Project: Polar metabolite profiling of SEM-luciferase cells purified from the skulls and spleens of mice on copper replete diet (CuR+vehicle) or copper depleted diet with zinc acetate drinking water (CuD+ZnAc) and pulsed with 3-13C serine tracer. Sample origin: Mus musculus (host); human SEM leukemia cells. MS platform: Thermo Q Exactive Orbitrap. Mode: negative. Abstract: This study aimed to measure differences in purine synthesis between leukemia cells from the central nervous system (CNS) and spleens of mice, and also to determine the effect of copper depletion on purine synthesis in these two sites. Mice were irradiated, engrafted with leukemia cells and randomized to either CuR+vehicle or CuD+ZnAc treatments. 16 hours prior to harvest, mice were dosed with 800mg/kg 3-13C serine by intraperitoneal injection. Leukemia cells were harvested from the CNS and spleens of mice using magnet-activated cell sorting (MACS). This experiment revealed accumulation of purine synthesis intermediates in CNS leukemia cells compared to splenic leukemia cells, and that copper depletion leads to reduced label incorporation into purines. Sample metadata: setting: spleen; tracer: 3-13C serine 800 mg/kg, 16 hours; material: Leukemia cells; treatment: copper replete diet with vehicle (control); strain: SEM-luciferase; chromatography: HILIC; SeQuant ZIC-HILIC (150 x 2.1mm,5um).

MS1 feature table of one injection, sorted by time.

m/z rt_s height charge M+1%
380.053 681 2.2e5 - -
373.044 681 2.1e5 - -
82.679 681 1.7e5 - -
292.984 681 1.7e5 - -
148.955 682 2.3e6 - -
99.009 682 1.9e6 - -
209.977 682 7.5e5 - -
270.940 682 7.2e5 - -
245.012 682 4.9e5 - -
221.939 682 4.4e5 - -
202.942 682 3.4e5 - -
322.972 682 2.7e5 - -
288.951 683 1.3e6 - -
200.966 683 8.7e5 - -
391.053 683 6.9e5 - -
366.972 683 2.0e5 - -
119.035 683 2.0e5 - -
269.944 683 1.8e5 - -
168.031 683 1.7e5 - -
309.965 683 1.7e5 - -
210.973 684 2.3e6 - -
335.063 684 4.2e5 - -
128.011 684 1.6e5 - -
303.037 685 7.9e5 - -
203.020 685 4.9e5 - -
287.954 685 3.9e5 - -
273.026 685 1.9e5 - -
208.938 685 1.9e5 - -
82.961 685 1.7e5 - -
214.000 685 1.7e5 - -
289.950 685 1.7e5 - -
130.040 685 1.6e5 - -
588.078 686 3.9e6 1 25
197.984 686 3.6e6 - -
201.041 686 1.2e6 - -
215.057 686 8.4e5 - -
251.078 686 2.4e5 - -
318.096 686 2.1e5 - -
238.978 686 2.0e5 - -
233.031 686 1.9e5 - -
